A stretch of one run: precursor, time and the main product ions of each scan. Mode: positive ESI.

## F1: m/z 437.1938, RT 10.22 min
Product m/z = 128.122; 130.085; 151.011; 152.004; 161.023; 167.006; 172.098; 207.054; 210.005; 212.089; 213.104; 215.053; 215.762; 228.101; 234.078; 238.054; 242.129; 243.836; 251.094; 269.102; 306.971; 317.175; 330.167; 347.121; 351.162; 353.199; 356.111; 367.187; 375.187; 385.206; 390.228; 394.188; 417.220; 434.286; 435.522; 437.196
INTENSITY = 66; 74; 65; 73; 63; 66; 82; 74; 65; 123; 68; 79; 67; 81; 73; 68; 67; 67; 65; 83; 81; 70; 71; 72; 71; 70; 63; 73; 68; 78; 71; 66; 66; 77; 63; 999

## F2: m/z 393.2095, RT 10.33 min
Product m/z = 105.035; 116.973; 141.900; 143.074; 143.117; 149.023; 158.073; 164.921; 168.058; 175.156; 179.047; 186.119; 192.864; 193.193; 199.008; 207.126; 211.095; 224.116; 244.905; 254.099; 274.105; 298.092; 301.141; 301.217; 303.145; 307.190; 327.185; 333.135; 334.130; 335.108; 338.242; 347.236; 353.131; 376.285; 391.368; 393.210
INTENSITY = 76; 71; 67; 124; 109; 169; 95; 98; 67; 65; 79; 74; 98; 85; 95; 73; 88; 76; 80; 80; 83; 77; 68; 83; 104; 76; 92; 65; 80; 85; 67; 74; 71; 74; 119; 999

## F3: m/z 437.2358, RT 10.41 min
Product m/z = 108.047; 130.088; 130.960; 132.996; 135.000; 146.985; 156.983; 158.969; 196.985; 199.005; 200.001; 210.907; 212.088; 215.181; 221.153; 224.861; 226.153; 242.909; 251.160; 263.041; 265.170; 275.112; 275.178; 283.125; 293.122; 311.195; 327.193; 331.222; 343.217; 350.164; 368.135; 375.179; 389.137; 419.240; 435.143; 437.237
INTENSITY = 69; 79; 76; 93; 87; 73; 74; 79; 62; 68; 74; 70; 69; 77; 64; 68; 84; 62; 77; 62; 73; 77; 65; 64; 76; 80; 72; 72; 66; 91; 95; 77; 88; 87; 77; 999

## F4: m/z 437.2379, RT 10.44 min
Product m/z = 130.092; 132.987; 145.103; 158.078; 170.988; 172.093; 174.898; 177.015; 183.792; 184.955; 195.059; 212.087; 213.110; 223.177; 239.040; 240.083; 249.106; 252.883; 254.127; 254.254; 267.783; 281.106; 293.195; 301.179; 301.223; 312.994; 349.242; 354.185; 367.800; 371.266; 379.194; 391.249; 391.281; 399.081; 435.296; 437.235
INTENSITY = 79; 83; 79; 69; 63; 85; 67; 73; 73; 105; 74; 70; 85; 67; 94; 128; 69; 73; 62; 74; 66; 73; 65; 67; 74; 103; 107; 92; 65; 99; 72; 87; 67; 63; 87; 999

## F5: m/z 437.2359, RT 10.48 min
Product m/z = 130.098; 150.055; 163.909; 165.161; 171.084; 172.094; 173.076; 184.891; 207.066; 210.147; 211.018; 211.078; 227.891; 236.148; 238.092; 249.180; 255.088; 270.065; 273.220; 279.239; 299.797; 301.217; 302.070; 309.851; 327.148; 328.141; 353.233; 373.999; 375.087; 389.907; 396.699; 397.079; 430.200; 434.266; 435.225; 437.239
INTENSITY = 59; 61; 77; 76; 61; 64; 61; 134; 81; 82; 74; 56; 61; 64; 67; 80; 62; 63; 77; 80; 57; 69; 86; 62; 57; 57; 70; 94; 70; 79; 67; 57; 59; 61; 102; 999

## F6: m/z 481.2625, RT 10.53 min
Product m/z = 126.973; 142.948; 144.923; 153.127; 171.066; 172.105; 200.990; 212.145; 213.107; 224.888; 228.065; 242.860; 254.106; 268.076; 268.121; 275.125; 275.162; 277.177; 291.770; 295.179; 301.172; 307.162; 322.165; 323.193; 345.142; 345.242; 353.165; 370.019; 390.185; 397.245; 399.288; 401.237; 407.825; 426.812; 463.498; 481.263
INTENSITY = 55; 76; 56; 62; 60; 117; 69; 62; 71; 56; 56; 85; 69; 77; 67; 62; 73; 83; 63; 65; 60; 83; 69; 72; 83; 59; 61; 64; 68; 88; 60; 55; 59; 69; 56; 999

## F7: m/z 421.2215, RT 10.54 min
Product m/z = 97.062; 119.102; 121.036; 139.110; 141.089; 149.024; 149.061; 158.101; 164.077; 164.928; 171.123; 180.156; 191.093; 194.084; 202.112; 219.183; 237.043; 246.142; 249.120; 254.102; 267.117; 267.198; 280.843; 283.163; 315.196; 316.326; 321.146; 358.230; 361.133; 373.230; 375.079; 377.227; 387.269; 390.806; 419.343; 421.221
INTENSITY = 137; 96; 100; 111; 109; 207; 111; 97; 100; 127; 94; 88; 86; 94; 113; 107; 88; 121; 82; 90; 100; 90; 131; 102; 109; 82; 163; 102; 92; 88; 86; 102; 115; 103; 123; 999

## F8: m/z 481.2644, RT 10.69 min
Product m/z = 115.082; 154.048; 160.965; 170.964; 172.102; 175.083; 184.891; 186.111; 209.093; 217.116; 250.193; 275.076; 277.260; 277.962; 292.191; 298.968; 299.205; 301.169; 330.695; 331.273; 343.212; 346.877; 347.147; 367.237; 378.220; 380.051; 387.140; 387.183; 389.283; 391.226; 396.228; 417.407; 435.385; 436.120; 479.245; 481.261
INTENSITY = 64; 70; 51; 60; 65; 54; 114; 56; 55; 55; 51; 51; 59; 51; 76; 69; 51; 53; 54; 54; 51; 53; 53; 57; 70; 71; 55; 59; 68; 51; 59; 51; 52; 67; 61; 999

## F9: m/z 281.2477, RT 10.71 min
Product m/z = 46.061; 101.065; 109.102; 110.857; 111.078; 117.074; 121.022; 121.104; 123.116; 133.104; 134.100; 137.096; 143.081; 147.123; 149.024; 150.030; 150.138; 151.033; 154.063; 155.103; 165.171; 167.139; 177.130; 186.117; 196.088; 205.171; 209.076; 211.117; 218.008; 219.207; 221.230; 234.151; 249.133; 249.167; 254.083; 279.246
INTENSITY = 102; 74; 82; 86; 86; 80; 88; 93; 102; 83; 126; 80; 105; 96; 999; 90; 105; 88; 93; 90; 90; 72; 101; 107; 75; 133; 78; 102; 91; 75; 90; 112; 74; 78; 109; 82

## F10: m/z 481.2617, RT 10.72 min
Product m/z = 131.071; 139.115; 152.054; 158.081; 173.108; 177.021; 184.888; 185.124; 193.099; 193.157; 199.106; 207.217; 219.051; 223.133; 242.934; 252.125; 254.096; 258.868; 273.026; 283.276; 305.242; 319.307; 321.245; 329.857; 334.276; 335.258; 336.796; 343.255; 346.791; 410.234; 433.318; 441.316; 478.320; 479.198; 479.329; 481.260
INTENSITY = 59; 81; 60; 63; 59; 99; 67; 71; 63; 74; 59; 67; 65; 74; 64; 71; 106; 64; 66; 68; 77; 87; 63; 59; 61; 63; 96; 76; 63; 61; 61; 59; 60; 59; 66; 999

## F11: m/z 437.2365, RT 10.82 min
Product m/z = 68.931; 101.063; 107.047; 123.081; 123.118; 125.091; 133.095; 160.955; 163.119; 167.142; 170.017; 185.897; 198.974; 199.089; 213.110; 217.749; 230.038; 247.200; 256.108; 271.160; 294.916; 295.110; 296.889; 331.150; 365.227; 373.326; 376.127; 377.280; 383.355; 393.391; 412.192; 435.181; 435.224; 435.268; 435.304; 437.237
INTENSITY = 70; 86; 91; 79; 90; 83; 86; 74; 72; 176; 70; 84; 70; 96; 87; 110; 70; 77; 79; 72; 90; 77; 77; 72; 87; 89; 72; 79; 72; 79; 73; 87; 77; 134; 155; 999

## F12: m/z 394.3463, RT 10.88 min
Product m/z = 116.071; 118.078; 122.031; 123.118; 133.091; 134.095; 135.103; 144.008; 149.025; 169.126; 172.096; 182.887; 203.041; 211.170; 211.217; 219.098; 233.133; 239.233; 253.222; 254.103; 265.210; 275.261; 285.260; 286.225; 309.106; 322.253; 323.265; 326.105; 353.251; 355.234; 357.143; 373.752; 375.164; 392.318; 392.379; 394.347
INTENSITY = 50; 60; 49; 62; 60; 157; 52; 56; 59; 51; 53; 49; 51; 60; 49; 53; 55; 56; 56; 51; 53; 52; 51; 57; 61; 90; 67; 51; 51; 62; 51; 69; 50; 52; 51; 999

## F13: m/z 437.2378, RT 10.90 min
Product m/z = 95.086; 141.124; 146.019; 151.084; 158.087; 162.052; 163.140; 173.074; 173.139; 176.004; 177.122; 177.164; 183.875; 186.084; 205.225; 207.172; 210.074; 228.113; 235.214; 251.249; 252.878; 257.124; 265.177; 270.313; 271.187; 285.146; 285.217; 297.146; 333.190; 343.335; 345.283; 372.336; 391.288; 435.235; 435.269; 437.235
INTENSITY = 53; 64; 69; 66; 77; 79; 75; 71; 57; 58; 59; 54; 64; 59; 55; 57; 58; 62; 72; 55; 68; 54; 69; 59; 57; 58; 67; 65; 59; 57; 59; 58; 89; 118; 55; 999

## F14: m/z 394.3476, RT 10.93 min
Product m/z = 95.014; 97.099; 109.097; 134.062; 134.095; 141.086; 141.124; 142.051; 150.030; 173.118; 183.140; 186.113; 193.154; 194.080; 204.997; 206.083; 210.164; 220.164; 222.791; 223.792; 225.911; 237.159; 251.189; 255.098; 256.296; 276.142; 278.257; 280.236; 324.170; 349.309; 357.267; 363.001; 376.250; 379.315; 392.473; 394.346
INTENSITY = 93; 97; 100; 108; 93; 105; 85; 90; 92; 85; 105; 109; 108; 101; 84; 87; 108; 97; 85; 89; 111; 90; 92; 97; 90; 93; 89; 92; 95; 90; 105; 85; 103; 95; 87; 999

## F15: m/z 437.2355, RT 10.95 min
Product m/z = 77.985; 107.084; 111.041; 119.043; 140.091; 145.102; 149.136; 172.095; 173.136; 182.895; 184.886; 203.905; 213.110; 214.252; 233.196; 235.134; 253.801; 263.274; 268.118; 270.313; 279.827; 291.967; 296.868; 301.983; 302.809; 309.204; 347.294; 347.806; 357.372; 369.265; 376.281; 393.344; 398.097; 420.311; 435.295; 437.235
INTENSITY = 67; 61; 53; 67; 48; 100; 55; 61; 60; 55; 68; 68; 73; 51; 78; 55; 51; 54; 78; 70; 55; 50; 63; 57; 63; 80; 64; 62; 55; 57; 62; 60; 65; 62; 72; 999

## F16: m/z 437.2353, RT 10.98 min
Product m/z = 107.084; 109.064; 122.101; 123.114; 135.120; 137.133; 144.918; 146.981; 157.090; 184.888; 186.119; 196.071; 213.081; 221.194; 233.072; 233.126; 240.878; 252.869; 253.880; 294.240; 301.254; 324.076; 329.066; 330.253; 333.236; 333.360; 337.269; 347.116; 363.383; 371.170; 391.387; 393.340; 395.199; 417.268; 421.375; 437.235
INTENSITY = 61; 46; 45; 88; 60; 46; 43; 49; 45; 115; 49; 42; 40; 42; 39; 39; 40; 40; 42; 49; 48; 43; 43; 40; 41; 49; 40; 45; 42; 43; 41; 53; 39; 62; 43; 999

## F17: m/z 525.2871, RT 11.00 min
Product m/z = 120.056; 138.143; 147.120; 169.103; 172.100; 184.887; 184.928; 185.149; 190.012; 190.896; 204.132; 210.108; 222.924; 241.118; 252.873; 256.264; 286.816; 306.152; 309.945; 315.195; 322.821; 330.983; 342.775; 350.796; 353.187; 357.244; 358.203; 365.322; 386.275; 391.194; 413.278; 459.202; 461.437; 522.584; 522.749; 525.289
INTENSITY = 66; 51; 62; 62; 75; 94; 58; 62; 55; 51; 52; 54; 68; 52; 57; 51; 74; 66; 52; 58; 54; 54; 55; 79; 62; 57; 54; 52; 56; 77; 62; 52; 64; 75; 56; 999

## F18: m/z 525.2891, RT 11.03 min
Product m/z = 73.969; 95.082; 98.106; 125.056; 135.021; 135.116; 152.979; 162.903; 166.882; 172.097; 184.891; 186.111; 186.885; 196.169; 225.195; 226.946; 229.930; 244.103; 249.107; 268.958; 271.235; 284.816; 323.147; 347.799; 375.091; 393.837; 403.833; 427.363; 441.482; 496.146; 505.305; 523.113; 523.263; 523.353; 523.598; 525.292
INTENSITY = 95; 77; 80; 76; 67; 79; 76; 153; 95; 99; 106; 82; 86; 67; 75; 80; 92; 75; 85; 99; 77; 90; 86; 82; 95; 72; 82; 95; 79; 159; 73; 113; 116; 82; 102; 999

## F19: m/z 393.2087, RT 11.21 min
Product m/z = 104.010; 105.876; 121.101; 124.079; 126.977; 128.962; 134.096; 140.000; 142.995; 147.115; 149.021; 159.117; 165.130; 170.998; 182.079; 184.889; 186.887; 189.013; 191.019; 199.023; 213.949; 226.958; 227.075; 239.144; 253.101; 286.089; 291.878; 317.121; 348.161; 350.175; 375.190; 375.340; 391.199; 391.253; 391.319; 393.208
INTENSITY = 110; 112; 238; 80; 89; 76; 89; 76; 115; 98; 275; 90; 122; 83; 99; 222; 106; 82; 89; 92; 96; 108; 83; 115; 89; 80; 106; 85; 85; 90; 75; 89; 163; 73; 83; 999

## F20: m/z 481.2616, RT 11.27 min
Product m/z = 81.958; 91.051; 107.970; 156.988; 158.996; 165.169; 172.095; 182.898; 184.888; 216.928; 228.233; 245.926; 254.098; 255.107; 257.073; 277.041; 284.971; 287.999; 309.064; 309.305; 316.828; 343.235; 367.899; 369.372; 373.222; 391.319; 409.843; 417.045; 435.264; 436.372; 443.845; 478.358; 478.754; 479.028; 479.245; 481.262
INTENSITY = 86; 76; 96; 60; 70; 50; 85; 56; 92; 58; 49; 61; 56; 49; 63; 64; 64; 61; 49; 54; 58; 74; 64; 100; 47; 58; 55; 64; 50; 71; 54; 55; 65; 69; 72; 999

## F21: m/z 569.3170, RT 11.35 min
Product m/z = 158.964; 162.910; 162.994; 184.890; 186.890; 216.905; 233.130; 239.996; 254.108; 264.840; 284.297; 288.928; 293.913; 311.301; 311.883; 314.007; 324.979; 346.799; 353.109; 362.838; 368.830; 369.304; 373.164; 393.935; 401.057; 401.189; 407.825; 409.175; 438.259; 445.857; 523.441; 533.448; 554.023; 565.985; 567.303; 569.313
INTENSITY = 100; 79; 76; 65; 84; 95; 65; 63; 68; 58; 60; 74; 76; 117; 62; 54; 73; 62; 87; 70; 93; 77; 89; 101; 60; 66; 76; 76; 63; 90; 63; 68; 62; 66; 63; 999

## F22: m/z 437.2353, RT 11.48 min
Product m/z = 112.970; 127.082; 160.917; 160.993; 167.077; 170.022; 171.110; 184.888; 186.111; 186.920; 195.076; 200.018; 240.089; 245.905; 252.893; 255.069; 264.091; 267.123; 276.793; 277.170; 278.811; 296.762; 308.201; 310.040; 312.825; 315.157; 352.202; 352.803; 370.695; 372.220; 385.815; 386.964; 415.760; 433.665; 435.256; 437.236
INTENSITY = 54; 62; 87; 67; 63; 52; 66; 117; 60; 59; 59; 62; 69; 53; 60; 64; 56; 77; 52; 60; 54; 80; 53; 52; 61; 53; 54; 62; 67; 64; 63; 65; 59; 52; 60; 999

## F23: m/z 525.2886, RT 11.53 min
Product m/z = 102.090; 120.986; 126.091; 131.091; 135.000; 138.129; 148.985; 170.076; 172.102; 182.887; 184.887; 185.897; 200.860; 207.074; 212.145; 222.907; 225.108; 252.873; 254.101; 255.056; 269.206; 294.008; 305.829; 350.722; 354.769; 364.240; 384.749; 406.501; 412.285; 430.801; 458.960; 462.181; 482.270; 507.505; 523.279; 525.289
INTENSITY = 47; 58; 60; 41; 44; 46; 42; 43; 51; 60; 41; 65; 42; 47; 58; 48; 64; 76; 57; 51; 53; 48; 44; 55; 46; 46; 49; 68; 47; 45; 55; 60; 42; 55; 59; 999

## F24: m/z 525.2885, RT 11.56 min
Product m/z = 162.911; 162.999; 172.110; 184.887; 212.128; 220.037; 249.101; 252.874; 265.083; 282.133; 284.811; 294.960; 299.057; 301.148; 311.203; 313.909; 316.892; 338.209; 345.999; 363.172; 364.996; 368.842; 383.320; 392.166; 393.037; 415.792; 421.237; 421.829; 424.811; 441.800; 448.775; 450.158; 453.885; 456.774; 523.280; 525.288
INTENSITY = 53; 45; 47; 87; 71; 60; 64; 63; 66; 47; 74; 48; 48; 45; 47; 50; 47; 45; 66; 47; 47; 57; 57; 45; 58; 65; 51; 64; 58; 46; 51; 60; 48; 58; 50; 999

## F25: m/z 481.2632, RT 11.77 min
Product m/z = 96.044; 112.086; 119.089; 135.116; 157.015; 172.098; 180.898; 181.053; 186.988; 194.083; 218.918; 240.082; 240.927; 265.916; 280.889; 284.810; 284.982; 286.834; 296.160; 296.971; 303.017; 343.191; 344.123; 350.841; 353.968; 355.286; 355.833; 357.290; 361.080; 370.206; 375.792; 379.070; 394.946; 415.051; 422.838; 481.260
INTENSITY = 45; 48; 70; 43; 63; 106; 48; 67; 43; 63; 44; 46; 46; 50; 60; 46; 57; 53; 56; 46; 52; 57; 57; 45; 48; 47; 47; 44; 65; 48; 47; 44; 53; 46; 46; 999

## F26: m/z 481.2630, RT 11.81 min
Product m/z = 107.051; 130.089; 161.988; 164.031; 173.089; 180.965; 182.060; 183.111; 184.061; 184.894; 188.088; 190.986; 197.133; 218.122; 236.138; 240.077; 250.117; 254.096; 259.162; 288.999; 295.145; 307.824; 316.241; 330.859; 331.176; 335.163; 338.081; 359.914; 360.766; 377.756; 383.815; 393.932; 404.840; 456.213; 468.214; 481.263
INTENSITY = 75; 50; 76; 54; 60; 55; 69; 77; 50; 48; 49; 64; 51; 58; 75; 48; 104; 121; 71; 58; 50; 54; 64; 81; 49; 71; 55; 57; 59; 61; 59; 51; 73; 59; 64; 999

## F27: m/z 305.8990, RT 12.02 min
Product m/z = 128.875; 145.857; 155.866; 166.813; 172.862; 178.895; 180.888; 187.867; 190.799; 190.871; 191.871; 197.887; 198.884; 200.869; 200.891; 202.875; 208.881; 209.887; 213.901; 216.861; 218.870; 220.889; 225.898; 226.895; 236.876; 242.234; 246.775; 246.861; 247.869; 253.878; 254.892; 258.893; 264.884; 271.048; 273.130; 282.881
INTENSITY = 165; 130; 118; 124; 548; 108; 197; 190; 110; 990; 161; 261; 108; 280; 137; 192; 999; 112; 124; 110; 239; 110; 129; 496; 194; 108; 141; 187; 115; 203; 120; 120; 158; 118; 113; 173

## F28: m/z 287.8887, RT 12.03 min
Product m/z = 59.902; 132.996; 143.859; 144.866; 159.908; 170.987; 171.861; 172.863; 173.133; 173.872; 174.874; 178.136; 180.780; 189.869; 190.872; 191.879; 197.892; 198.868; 198.895; 200.866; 201.862; 202.869; 205.887; 207.883; 208.882; 208.921; 218.871; 220.875; 223.908; 225.893; 226.890; 228.878; 254.891; 264.885; 266.885; 275.814
INTENSITY = 131; 116; 277; 115; 127; 127; 262; 573; 113; 111; 174; 133; 107; 157; 999; 109; 115; 155; 325; 137; 122; 207; 107; 264; 552; 126; 115; 115; 122; 161; 305; 139; 122; 137; 122; 109

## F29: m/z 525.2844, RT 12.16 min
Product m/z = 98.950; 147.103; 159.099; 174.906; 188.916; 190.985; 195.948; 198.936; 204.929; 213.086; 214.917; 230.116; 230.890; 232.925; 235.018; 244.129; 250.935; 259.126; 266.909; 267.945; 281.168; 288.053; 329.826; 338.829; 355.158; 363.798; 383.778; 387.170; 397.359; 403.141; 426.006; 451.762; 472.532; 477.041; 515.737; 525.285
INTENSITY = 105; 116; 101; 110; 102; 116; 107; 122; 192; 104; 179; 136; 148; 178; 102; 113; 104; 110; 138; 110; 113; 104; 118; 110; 118; 102; 114; 102; 111; 153; 118; 130; 110; 102; 102; 999

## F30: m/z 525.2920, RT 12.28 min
Product m/z = 129.084; 129.107; 140.918; 188.210; 214.917; 224.095; 226.132; 232.933; 237.116; 248.897; 250.939; 266.916; 271.071; 278.154; 285.945; 331.219; 334.952; 336.889; 356.929; 383.152; 392.997; 397.308; 424.380; 427.313; 441.749; 443.824; 448.981; 454.825; 458.738; 467.284; 468.260; 474.315; 476.234; 505.653; 523.435; 525.286
INTENSITY = 136; 132; 117; 127; 471; 117; 127; 154; 129; 148; 265; 117; 127; 226; 115; 192; 115; 122; 120; 117; 115; 141; 118; 120; 117; 115; 122; 141; 124; 125; 127; 117; 127; 115; 134; 999

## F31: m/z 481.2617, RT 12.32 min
Product m/z = 140.917; 172.097; 184.836; 186.803; 202.897; 206.935; 210.926; 214.917; 230.890; 233.152; 246.867; 248.903; 250.941; 265.112; 266.906; 271.073; 272.185; 299.673; 301.189; 314.980; 319.878; 321.908; 349.786; 352.179; 355.364; 373.875; 395.108; 413.820; 425.277; 430.190; 436.235; 445.333; 450.486; 450.807; 459.130; 481.259
INTENSITY = 150; 149; 136; 119; 230; 141; 121; 305; 343; 124; 182; 152; 264; 145; 160; 165; 123; 126; 156; 134; 121; 119; 130; 163; 143; 145; 119; 124; 119; 124; 121; 128; 123; 126; 230; 999

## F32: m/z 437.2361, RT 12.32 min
Product m/z = 110.072; 114.969; 116.071; 129.982; 131.073; 155.123; 158.080; 165.946; 188.921; 213.098; 214.919; 220.022; 230.888; 232.929; 236.923; 249.104; 250.943; 262.929; 276.882; 284.894; 290.870; 313.901; 328.900; 331.367; 338.190; 339.866; 346.261; 348.317; 349.338; 353.837; 354.967; 357.327; 377.325; 390.891; 397.946; 437.235
INTENSITY = 230; 129; 133; 131; 137; 127; 129; 129; 153; 127; 147; 129; 187; 306; 127; 131; 159; 173; 177; 161; 125; 215; 139; 139; 131; 137; 131; 143; 155; 155; 163; 137; 131; 141; 133; 999

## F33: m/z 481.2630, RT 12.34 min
Product m/z = 120.079; 137.080; 156.080; 163.996; 174.903; 191.041; 197.125; 206.926; 214.919; 230.889; 231.125; 232.926; 248.900; 249.936; 250.941; 266.910; 293.678; 294.145; 300.065; 311.119; 331.214; 334.352; 346.414; 367.678; 368.819; 373.752; 377.713; 397.368; 421.833; 424.213; 431.021; 439.730; 447.723; 458.270; 461.254; 481.262
INTENSITY = 124; 140; 166; 126; 210; 136; 140; 130; 174; 212; 140; 208; 360; 130; 152; 198; 140; 148; 148; 134; 132; 268; 126; 134; 144; 126; 154; 140; 136; 142; 138; 140; 132; 134; 150; 999

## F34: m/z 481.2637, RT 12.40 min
Product m/z = 110.071; 129.100; 134.034; 143.123; 175.119; 177.111; 183.153; 204.894; 214.920; 224.113; 232.956; 238.913; 248.903; 256.926; 266.875; 271.071; 272.290; 281.921; 287.893; 298.071; 310.840; 312.881; 317.784; 321.305; 322.364; 356.748; 368.711; 374.309; 375.695; 384.359; 386.021; 392.811; 401.766; 420.168; 428.287; 481.260
INTENSITY = 104; 102; 102; 104; 108; 108; 219; 126; 107; 112; 107; 102; 186; 107; 102; 183; 113; 104; 125; 147; 113; 136; 108; 102; 104; 133; 105; 107; 102; 105; 108; 105; 120; 105; 104; 999

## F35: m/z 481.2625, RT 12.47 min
Product m/z = 73.911; 118.087; 129.100; 134.966; 149.131; 168.997; 180.116; 182.136; 183.162; 204.036; 207.146; 226.956; 230.005; 230.891; 240.140; 246.865; 248.897; 266.912; 271.077; 282.047; 305.739; 315.065; 329.896; 338.012; 343.932; 353.307; 371.972; 376.440; 379.055; 395.172; 400.067; 435.750; 459.233; 459.310; 469.346; 481.264
INTENSITY = 134; 132; 153; 136; 176; 130; 145; 170; 128; 128; 134; 139; 128; 300; 139; 153; 136; 151; 203; 136; 149; 232; 225; 147; 141; 159; 139; 143; 151; 130; 132; 145; 134; 161; 163; 999

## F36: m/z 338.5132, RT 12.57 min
Product m/z = 81.928; 105.071; 110.072; 121.043; 124.075; 128.068; 129.104; 131.093; 134.092; 136.086; 140.068; 153.095; 163.912; 167.084; 203.121; 211.104; 220.893; 224.882; 226.120; 227.010; 231.134; 235.053; 236.147; 244.164; 248.152; 253.062; 256.133; 266.158; 267.053; 267.145; 269.063; 271.076; 287.067; 293.862; 296.165; 307.141
INTENSITY = 105; 107; 999; 175; 139; 108; 247; 105; 125; 165; 218; 117; 108; 110; 126; 114; 105; 131; 108; 134; 135; 108; 139; 193; 107; 175; 114; 154; 171; 105; 140; 171; 146; 110; 114; 105

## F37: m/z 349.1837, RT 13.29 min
Product m/z = 91.059; 97.988; 131.093; 137.070; 147.113; 158.075; 178.056; 197.002; 200.010; 201.861; 208.076; 208.887; 209.081; 211.019; 214.895; 224.993; 226.117; 234.936; 241.028; 249.794; 261.075; 263.041; 265.086; 267.079; 271.969; 279.049; 279.149; 285.091; 285.858; 304.856; 305.151; 310.904; 314.363; 325.050; 343.872; 349.183
INTENSITY = 94; 93; 86; 93; 84; 122; 102; 99; 116; 86; 90; 89; 97; 172; 89; 100; 103; 84; 112; 103; 86; 84; 90; 177; 89; 87; 93; 139; 86; 86; 87; 94; 116; 96; 92; 999

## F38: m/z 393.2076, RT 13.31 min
Product m/z = 61.053; 98.029; 110.069; 129.106; 141.958; 150.060; 166.002; 168.006; 175.114; 176.880; 177.046; 205.079; 209.038; 245.132; 251.068; 266.106; 266.171; 267.082; 271.074; 276.171; 278.857; 289.167; 303.799; 307.160; 309.155; 311.069; 314.176; 325.148; 327.169; 329.084; 329.115; 329.175; 330.979; 347.188; 354.065; 393.207
INTENSITY = 81; 101; 110; 138; 117; 77; 85; 81; 81; 78; 82; 79; 87; 79; 81; 89; 99; 118; 84; 87; 77; 82; 94; 76; 83; 140; 85; 161; 118; 194; 100; 224; 83; 95; 77; 999

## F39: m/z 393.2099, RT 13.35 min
Product m/z = 96.040; 114.992; 130.087; 133.087; 139.981; 149.022; 163.017; 165.990; 179.002; 188.917; 211.158; 222.994; 242.995; 255.084; 274.133; 283.097; 285.087; 286.094; 289.891; 304.881; 306.041; 308.140; 309.142; 311.073; 311.165; 311.216; 317.947; 327.160; 329.080; 329.178; 332.402; 345.936; 347.181; 353.953; 391.261; 393.210
INTENSITY = 63; 60; 68; 62; 61; 85; 62; 69; 61; 88; 71; 60; 71; 61; 64; 61; 104; 83; 64; 61; 63; 80; 92; 92; 121; 76; 71; 125; 108; 88; 69; 78; 73; 62; 77; 999

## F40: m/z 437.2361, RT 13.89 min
Product m/z = 129.064; 130.087; 142.077; 158.080; 159.973; 169.988; 181.020; 185.122; 194.984; 195.054; 195.076; 198.898; 206.080; 226.069; 240.082; 247.125; 259.094; 278.296; 280.086; 289.073; 297.066; 309.119; 314.969; 345.178; 346.180; 350.067; 351.187; 360.060; 362.289; 376.778; 398.219; 401.690; 410.136; 413.141; 434.261; 437.237
INTENSITY = 140; 251; 98; 106; 101; 98; 92; 92; 98; 98; 106; 113; 120; 94; 99; 94; 122; 105; 94; 110; 119; 94; 92; 92; 113; 106; 133; 98; 101; 112; 92; 108; 98; 103; 101; 999

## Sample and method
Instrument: maXis
Run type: blank
Data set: Cave Bacteria Metabolic Profiling
Accession: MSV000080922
